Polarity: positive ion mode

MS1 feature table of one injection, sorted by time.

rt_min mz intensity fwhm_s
16.47 550.535 2.7e1 8
16.47 124.087 1.2e1 3
16.48 579.576 3.0e1 10
16.48 182.195 2.9e1 14
16.48 607.601 2.9e1 7
16.48 184.989 2.7e1 7
16.48 589.537 1.7e1 4
16.48 186.986 1.0e1 6
16.48 585.537 9.1e0 6
16.49 621.609 3.1e1 3
16.49 644.622 2.5e1 8
16.49 593.596 2.0e1 4
16.49 643.611 1.7e1 4
16.49 147.939 1.2e1 5
16.49 452.414 1.1e1 6
16.50 646.627 2.9e1 6
16.50 637.636 2.7e1 3
16.50 623.634 1.9e1 3
16.50 668.606 9.4e0 6
16.51 512.517 2.2e1 5
16.51 505.472 6.1e0 4
16.52 602.572 2.7e1 6
16.52 413.270 2.3e1 4
16.52 631.617 2.0e1 6
16.52 565.559 1.9e1 5
16.52 139.989 1.8e1 6
16.52 559.510 1.6e1 5
16.52 541.556 1.0e1 3
16.52 660.645 2.6e1 5
16.52 702.675 2.0e1 8
16.52 229.138 9.1e0 4
16.52 712.637 7.5e0 4
16.53 324.323 1.8e1 3
16.53 927.271 1.1e1 6
16.54 616.571 3.0e1 5
16.54 633.625 2.6e1 3
16.54 617.601 1.5e1 4
16.55 606.608 3.4e1 4
16.55 406.347 2.3e1 8
16.55 105.958 1.6e1 23
16.55 537.517 1.5e1 4
16.56 632.614 3.2e1 9
16.56 619.597 2.5e1 10
16.56 676.674 1.9e1 9
16.56 141.986 1.6e1 4
16.56 724.700 1.4e1 3
16.56 547.495 1.4e1 5
16.56 149.937 1.0e1 4
16.56 449.379 7.1e0 5
16.57 596.606 3.1e1 4
16.57 662.662 3.0e1 13
16.57 590.579 2.9e1 4
16.57 600.552 2.1e1 9
16.57 540.552 1.8e1 3
16.57 629.582 1.8e1 5
16.57 129.993 1.2e1 6
16.57 705.726 1.1e1 5
16.57 519.472 9.1e0 5
16.57 602.583 2.8e1 3
16.57 637.646 1.6e1 5
16.57 700.679 1.5e1 6
16.58 591.565 2.7e1 7
16.58 617.584 2.6e1 7
16.58 640.646 2.1e1 4
16.58 633.608 1.9e1 6
16.58 672.652 1.8e1 6
16.58 563.520 1.7e1 5
16.58 136.028 1.6e1 8
16.58 542.573 1.5e1 5
16.58 561.520 1.4e1 5
16.59 564.551 3.5e1 4
16.59 616.593 2.7e1 4
16.59 112.093 1.3e1 4
16.59 711.674 6.5e0 4
16.60 610.612 2.8e1 4
16.60 658.640 2.4e1 9
16.60 145.962 1.3e1 5
16.60 147.939 1.1e1 4
16.61 580.586 3.8e1 6
16.61 568.592 3.6e1 4
16.61 664.686 2.5e1 7
16.61 631.581 2.4e1 5
16.61 690.682 2.0e1 4
16.61 694.716 1.6e1 4
16.62 566.561 3.3e1 5
16.62 588.545 2.2e1 9
16.62 716.673 1.6e1 4
16.62 688.681 1.6e1 6
16.62 157.092 1.2e1 4
16.62 786.767 7.1e0 4
16.63 607.601 2.7e1 3
16.63 158.967 7.9e0 4
16.63 610.637 2.5e1 4
16.63 562.548 2.4e1 5
16.63 663.656 2.1e1 5
16.63 581.576 2.0e1 4
16.63 112.088 1.3e1 6
16.63 726.672 9.6e0 6
16.64 355.298 1.3e1 5
16.64 704.710 1.1e1 6
16.64 150.033 1.0e1 3
16.64 695.663 9.1e0 6
16.65 429.252 2.3e1 3
16.65 510.505 2.2e1 4
16.66 261.152 2.8e1 3
16.66 243.897 1.2e1 6
16.67 578.565 2.8e1 4
16.67 568.603 2.7e1 5
16.67 670.641 1.5e1 4
16.68 578.577 3.8e1 12
16.68 783.602 3.1e1 3
16.68 129.992 1.2e1 11
16.68 443.346 1.2e1 3
16.68 524.520 2.5e1 6
16.68 583.508 8.1e0 3
16.69 576.541 2.3e1 3
16.69 548.529 2.1e1 10
16.69 570.483 1.8e1 6
16.69 556.602 1.3e1 4
16.70 602.558 2.6e1 7
16.71 634.636 3.7e1 5
16.71 647.625 2.8e1 16
16.71 526.551 1.9e1 3
16.71 571.486 1.3e1 5
16.71 124.092 9.3e0 5
16.71 157.081 9.1e0 4
16.72 538.538 2.8e1 5
16.72 633.626 2.0e1 9
16.73 564.559 3.2e1 5
16.73 618.609 2.6e1 10
16.73 734.706 1.5e1 4
16.73 549.520 1.4e1 3
16.73 482.440 8.5e0 4
16.74 596.602 3.3e1 4
16.74 535.496 1.5e1 13
16.74 555.584 1.0e1 3
16.74 149.938 7.1e0 5
16.74 761.699 7.1e0 3
16.74 583.643 7.1e0 2
16.74 786.691 5.7e0 3
16.74 676.676 3.2e1 4
16.74 663.679 1.8e1 4
16.74 640.569 1.2e1 3
16.74 468.458 7.1e0 5
16.75 607.593 3.2e1 5
16.75 182.196 2.4e1 8
16.75 643.579 2.4e1 4
16.75 586.524 1.8e1 5
16.75 699.649 1.6e1 7
16.75 575.406 1.2e1 4
16.75 545.509 8.5e0 3
16.76 608.624 3.5e1 11
16.76 632.609 3.4e1 11
16.76 660.651 2.8e1 3
16.76 522.499 1.9e1 3
16.76 525.515 1.8e1 5
16.76 584.532 1.5e1 4
16.76 655.597 1.3e1 4
16.77 664.675 2.2e1 7
16.77 560.530 1.5e1 5
16.77 371.317 1.3e1 5
16.77 684.630 1.2e1 4
16.77 339.354 1.1e1 9
16.77 483.422 7.1e0 4
16.78 650.665 2.8e1 5
16.78 686.651 2.1e1 12
16.78 265.966 9.1e0 3
16.79 146.988 3.6e1 3
16.79 636.649 3.6e1 4
16.79 592.580 3.3e1 3
16.79 646.637 2.5e1 5
16.79 536.527 2.4e1 5
16.79 629.571 1.8e1 7
16.79 653.604 1.6e1 4
16.79 614.589 1.3e1 4
16.79 139.986 5.3e0 6
16.79 641.580 2.0e1 4
16.79 581.594 2.0e1 4
16.79 730.717 1.8e1 5
16.80 623.634 3.3e1 8
16.80 565.541 2.1e1 3
16.80 252.883 5.1e0 5
16.81 638.661 2.5e1 3
16.81 679.672 1.7e1 5
16.81 136.029 1.2e1 3
16.81 112.018 1.2e1 9
16.82 215.133 1.7e1 10
16.82 659.634 1.6e1 6
16.83 414.277 3.6e1 3
16.83 663.660 2.3e1 3
16.83 661.630 2.2e1 7
16.83 692.695 1.6e1 4
16.83 184.993 8.1e0 4
16.84 182.192 3.2e1 11
16.84 602.561 2.7e1 3
16.84 250.182 1.3e1 5
16.84 692.578 8.8e0 4
16.84 528.554 7.1e0 5
16.84 634.637 3.5e1 5
16.84 582.605 3.2e1 5
